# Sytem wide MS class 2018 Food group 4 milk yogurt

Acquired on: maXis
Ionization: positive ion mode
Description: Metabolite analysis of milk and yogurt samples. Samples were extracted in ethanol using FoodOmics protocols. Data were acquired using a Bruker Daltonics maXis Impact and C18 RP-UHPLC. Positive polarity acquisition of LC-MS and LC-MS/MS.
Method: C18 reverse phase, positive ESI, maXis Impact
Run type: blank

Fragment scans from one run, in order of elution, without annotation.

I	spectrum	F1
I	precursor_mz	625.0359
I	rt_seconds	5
mass|rel_int
623.0319|18
622.0290|100
558.0159|4
540.0057|11
477.9886|5

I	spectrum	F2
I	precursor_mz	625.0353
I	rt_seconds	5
mass|rel_int
623.0312|17
622.0289|100
558.0156|4
540.0060|13
477.9889|5
455.9867|3

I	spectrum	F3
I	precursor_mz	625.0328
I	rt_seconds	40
mass|rel_int
623.0320|18
622.0287|100
558.0146|4
540.0058|10
477.9884|4

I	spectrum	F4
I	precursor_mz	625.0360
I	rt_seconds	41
mass|rel_int
623.0319|17
622.0290|100
558.0168|4
540.0062|11
477.9891|4

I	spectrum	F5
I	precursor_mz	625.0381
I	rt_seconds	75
mass|rel_int
623.0325|17
622.0293|100
558.0161|4
540.0063|11
477.9893|4

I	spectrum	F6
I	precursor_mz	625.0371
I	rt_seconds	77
mass|rel_int
623.0313|17
622.0289|100
558.0175|4
540.0062|11
477.9887|4

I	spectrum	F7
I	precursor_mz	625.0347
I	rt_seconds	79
mass|rel_int
623.0319|18
622.0291|100
558.0165|4
540.0057|12
477.9881|4

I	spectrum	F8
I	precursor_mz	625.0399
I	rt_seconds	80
mass|rel_int
623.0319|18
622.0287|100
558.0169|4
540.0054|12
477.9886|4
475.9935|3

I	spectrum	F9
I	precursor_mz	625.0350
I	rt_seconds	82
mass|rel_int
623.0314|17
622.0289|100
558.0163|4
540.0056|12
477.9885|5
475.9934|3
393.9703|3

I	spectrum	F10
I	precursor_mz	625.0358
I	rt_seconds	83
mass|rel_int
623.0319|18
622.0292|100
558.0168|4
540.0060|10
477.9884|5

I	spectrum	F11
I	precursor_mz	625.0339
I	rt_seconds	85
mass|rel_int
623.0316|17
622.0289|100
558.0167|4
540.0057|11
477.9886|4

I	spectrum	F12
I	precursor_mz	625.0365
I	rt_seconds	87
mass|rel_int
623.0307|18
622.0285|100
558.0159|4
540.0051|12
477.9880|5
475.9914|3

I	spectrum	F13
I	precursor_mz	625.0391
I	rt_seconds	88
mass|rel_int
623.0317|18
622.0288|100
558.0149|4
540.0059|12
477.9883|4

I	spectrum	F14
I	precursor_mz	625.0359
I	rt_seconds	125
mass|rel_int
623.0319|17
622.0289|100
558.0173|4
540.0062|13
477.9886|5
475.9937|3
393.9700|3

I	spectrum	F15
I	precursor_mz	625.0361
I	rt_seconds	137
mass|rel_int
623.0323|17
622.0294|100
558.0181|4
540.0059|12
477.9905|4

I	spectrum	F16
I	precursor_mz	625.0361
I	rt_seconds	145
mass|rel_int
623.0314|18
622.0286|100
558.0164|4
540.0060|11
477.9881|5

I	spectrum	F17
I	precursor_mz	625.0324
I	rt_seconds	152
mass|rel_int
623.0319|17
622.0291|100
558.0167|4
540.0062|13
477.9897|5

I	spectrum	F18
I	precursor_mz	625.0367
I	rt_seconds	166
mass|rel_int
623.0319|18
622.0289|100
558.0165|4
540.0059|11
477.9890|4

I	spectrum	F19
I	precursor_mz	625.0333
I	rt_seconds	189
mass|rel_int
623.0312|17
622.0288|100
558.0159|4
540.0061|11
477.9890|5

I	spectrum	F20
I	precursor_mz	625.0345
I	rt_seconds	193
mass|rel_int
623.0320|17
622.0292|100
558.0176|4
540.0057|12
477.9886|5

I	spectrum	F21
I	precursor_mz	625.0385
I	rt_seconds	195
mass|rel_int
623.0319|17
622.0287|100
558.0176|4
540.0060|11
477.9887|4

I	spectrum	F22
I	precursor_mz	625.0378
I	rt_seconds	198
mass|rel_int
623.0320|17
622.0289|100
558.0168|4
540.0054|11
477.9889|4

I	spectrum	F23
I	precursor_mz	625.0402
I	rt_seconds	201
mass|rel_int
623.0315|17
622.0288|100
558.0161|4
540.0051|13
477.9883|5
475.9915|3
393.9688|3

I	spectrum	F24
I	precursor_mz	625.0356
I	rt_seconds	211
mass|rel_int
623.0323|17
622.0293|100
558.0164|4
540.0063|12
477.9897|5

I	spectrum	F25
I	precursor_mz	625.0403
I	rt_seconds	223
mass|rel_int
623.0316|18
622.0290|100
558.0162|5
540.0059|13
477.9886|6

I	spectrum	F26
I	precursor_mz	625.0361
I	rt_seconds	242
mass|rel_int
623.0318|17
622.0291|100
558.0160|4
540.0056|13
477.9902|4

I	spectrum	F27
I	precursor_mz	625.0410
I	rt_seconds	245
mass|rel_int
623.0320|18
622.0291|100
558.0159|4
540.0062|12
477.9882|5

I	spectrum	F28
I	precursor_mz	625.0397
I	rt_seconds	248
mass|rel_int
623.0320|17
622.0293|100
558.0167|4
540.0053|11
477.9884|4

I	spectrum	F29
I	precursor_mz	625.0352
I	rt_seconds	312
mass|rel_int
623.0309|17
622.0291|100
558.0157|4
540.0061|12
477.9891|5

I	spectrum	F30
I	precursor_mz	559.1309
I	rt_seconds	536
mass|rel_int
559.4171|4
559.1323|100

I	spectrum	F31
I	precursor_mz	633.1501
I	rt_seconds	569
mass|rel_int
633.1503|100
361.0292|2
357.0656|4

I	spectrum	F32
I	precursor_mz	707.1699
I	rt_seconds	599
mass|rel_int
707.1683|100
184.0721|19

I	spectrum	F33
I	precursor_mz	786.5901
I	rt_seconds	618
mass|rel_int
786.5962|6
784.5930|3
719.6030|3
718.6001|4
717.6008|13
605.5574|13
284.8139|4
185.0760|6
184.0721|100

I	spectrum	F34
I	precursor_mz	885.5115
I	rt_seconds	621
mass|rel_int
745.6161|3
744.6102|7
743.6204|20
719.5984|13
718.6039|54
717.6000|100
461.3593|5

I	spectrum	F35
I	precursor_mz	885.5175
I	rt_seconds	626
mass|rel_int
744.6185|15
743.6200|32
720.6134|4
719.6128|13
718.6021|62
717.6011|100
573.4886|4
461.3622|5
439.3738|8
195.0881|5

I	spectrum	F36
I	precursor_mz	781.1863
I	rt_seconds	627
mass|rel_int
781.1867|100
718.6097|3
717.5991|8
597.4818|2
356.0703|3
295.8927|2
184.0732|13
146.9819|4

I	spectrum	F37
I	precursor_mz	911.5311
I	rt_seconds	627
mass|rel_int
745.6277|20
744.6197|57
743.6146|100
717.5933|8
439.3803|6
215.9963|5
173.9863|9

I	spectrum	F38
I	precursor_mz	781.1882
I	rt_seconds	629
mass|rel_int
781.1869|100
717.6027|7
439.3756|3
357.0713|2
355.0671|2
302.0605|2
295.8898|2
184.0730|15
146.9790|2

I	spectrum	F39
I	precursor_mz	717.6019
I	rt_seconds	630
mass|rel_int
717.6002|100
551.4941|5
461.3577|6
440.3774|7
439.3818|11
433.3299|4
411.3474|10
184.0761|4

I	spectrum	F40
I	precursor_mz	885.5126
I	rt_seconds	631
mass|rel_int
882.7693|4
745.6339|3
744.6232|13
743.6160|25
719.6063|13
718.6072|44
717.5987|100
467.4082|3
439.3793|7
195.0888|4

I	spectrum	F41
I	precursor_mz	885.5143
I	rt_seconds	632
mass|rel_int
745.6288|3
744.6287|8
743.6177|19
719.6072|12
718.6043|43
717.6016|100
573.4865|3
461.3543|7
439.3806|8
433.3263|4
195.0874|6

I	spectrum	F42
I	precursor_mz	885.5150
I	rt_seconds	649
mass|rel_int
769.6302|4
744.6211|10
743.6177|18
719.6105|12
718.6059|48
717.6020|100
662.5490|3
661.5440|7
601.5145|3
461.3554|4
433.3316|4
412.3617|4
411.3476|3

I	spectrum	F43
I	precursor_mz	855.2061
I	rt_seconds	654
mass|rel_int
855.2070|100
743.6149|2
718.6071|2
717.5997|11
688.5617|2
687.5488|6
373.0970|2
371.0985|1
361.0265|1
360.0300|2
359.0279|2
357.0705|2
356.0703|3
355.0718|5
215.9960|2

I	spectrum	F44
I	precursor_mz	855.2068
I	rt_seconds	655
mass|rel_int
855.2081|100
743.6183|2
718.6069|4
717.5981|10
689.5475|1
688.5615|3
687.5482|5
372.0980|1
371.1016|2
361.0260|2
360.0263|2
359.0328|3
357.0705|3
356.0742|4
355.0683|6
299.0602|2
285.0132|2
216.9190|1

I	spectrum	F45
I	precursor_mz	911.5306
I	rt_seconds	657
mass|rel_int
769.6312|5
745.6271|10
744.6213|48
743.6167|100
688.5667|4
661.5416|4
461.3567|4
439.3723|5
218.9199|4
216.9250|4
215.9985|10
195.0874|4
173.9877|13

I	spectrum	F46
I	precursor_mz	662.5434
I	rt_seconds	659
mass|rel_int
662.5422|100
546.4563|11
545.4511|15
523.4761|19
433.3312|24
411.3409|15
405.2935|16
384.3172|14
383.3148|28

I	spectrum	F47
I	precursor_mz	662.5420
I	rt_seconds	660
mass|rel_int
662.5433|100
524.4778|8
523.4816|12
433.3333|14
411.3484|27
405.2931|18
384.3230|11
383.3152|21
99.0807|7

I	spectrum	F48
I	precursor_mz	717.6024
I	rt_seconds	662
mass|rel_int
717.6045|100
662.5405|10
661.5372|27
602.5383|5
580.5477|5
579.5341|6
461.3527|6
439.3789|5
433.3300|13
411.3457|7
239.2365|5
80.9488|5

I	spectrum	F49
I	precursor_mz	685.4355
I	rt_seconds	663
mass|rel_int
685.4359|100
647.3552|2
405.3060|2
383.3021|1

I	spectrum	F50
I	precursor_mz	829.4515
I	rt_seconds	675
mass|rel_int
770.6431|13
769.6330|21
687.5605|9
663.5521|13
662.5436|39
661.5386|100
551.4988|6
405.2982|5

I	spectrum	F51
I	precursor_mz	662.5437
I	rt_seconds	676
mass|rel_int
662.5413|100
574.4862|12
573.4879|13
552.5045|15
551.5024|32
411.3510|6
405.2981|35
384.3206|16
383.3159|59
355.2855|7
